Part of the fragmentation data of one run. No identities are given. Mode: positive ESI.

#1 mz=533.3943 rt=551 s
**other peaks, 0-20%** 143.109; 249.115; 251.131; 277.149; 278.146; 530.374; 530.415; 530.487; 531.886
**main peaks, 20-100%** 531.387; 533.394

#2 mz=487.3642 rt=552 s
**other peaks, 0-20%** 133.101; 175.119; 231.104; 234.125; 251.129; 327.236; 484.360; 485.359; 485.431; 487.368
**main peaks, 20-100%** 233.121; 235.137

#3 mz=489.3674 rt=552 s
**other peaks, 0-20%** 231.106; 234.125; 235.136; 236.139; 251.131; 487.372
**main peaks, 20-100%** 233.121; 489.367

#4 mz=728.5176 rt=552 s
**other peaks, 0-20%** 117.094; 175.136; 186.130; 337.114; 389.262; 401.241; 447.305; 489.360; 505.345; 563.388; 599.443; 679.472; 724.985; 725.418; 725.515; 725.850; 725.993; 726.186; 726.518; 726.859
**main peaks, 20-100%** 728.517

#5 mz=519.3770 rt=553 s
**other peaks, 0-20%** 123.044; 235.136; 236.140; 261.152; 265.147; 266.150; 516.349; 516.393
**main peaks, 20-100%** 517.365; 519.379

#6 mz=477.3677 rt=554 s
**other peaks, 0-20%** 193.092; 475.352
**main peaks, 20-100%** 477.368

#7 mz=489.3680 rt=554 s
**other peaks, 0-20%** 231.106; 234.125; 235.137; 236.141; 240.926; 251.134; 349.281; 487.373
**main peaks, 20-100%** 233.122; 489.369

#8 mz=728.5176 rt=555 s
**other peaks, 0-20%** 117.094; 175.139; 337.113; 338.117; 389.262; 401.240; 414.310; 447.306; 505.347; 563.385; 621.432; 679.474; 724.989; 725.417; 725.516; 725.851; 726.187; 726.522; 726.861
**main peaks, 20-100%** 728.517

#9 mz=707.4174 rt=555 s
**other peaks, 0-20%** 167.113; 184.080; 337.114; 338.111; 365.145; 366.150; 413.295; 449.228; 475.198; 489.364; 505.290; 521.214; 533.284; 549.278; 550.284; 577.280; 578.283; 595.288; 605.350; 607.360; 633.345; 641.439; 641.478; 651.264; 651.354; 652.354; 653.364; 694.596; 703.451; 703.532; 703.992; 704.523; 705.494; 705.665
**main peaks, 20-100%** 707.415

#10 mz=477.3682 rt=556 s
**other peaks, 0-20%** 193.088; 362.208; 474.362; 475.353
**main peaks, 20-100%** 477.368

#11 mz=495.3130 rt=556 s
**other peaks, 0-20%** 90.979; 158.970; 209.125; 226.957; 235.136; 236.142; 353.275; 492.387; 492.467; 493.395; 493.471
**main peaks, 20-100%** 495.313

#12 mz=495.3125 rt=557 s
**other peaks, 0-20%** 90.979; 143.107; 158.969; 209.119; 226.961; 235.137; 236.140; 237.142; 353.281; 491.383; 492.387; 492.474; 493.385; 493.474
**main peaks, 20-100%** 495.313

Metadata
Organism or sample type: Homo sapiens
Acquired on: impact
Study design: Fecal metabolomics of children and adolescents with type 1 diabetes compared with healthy controls. Stool extracts were analysed by untargeted LC-MS/MS, with solvent, resuspension and no-injection blanks and standard mixes as controls.
Material: feces
Clinical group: type 1 diabetes
Method: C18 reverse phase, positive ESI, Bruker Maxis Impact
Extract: methanol-water (1:1)
Data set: SEED Grants - - Fecal
Repository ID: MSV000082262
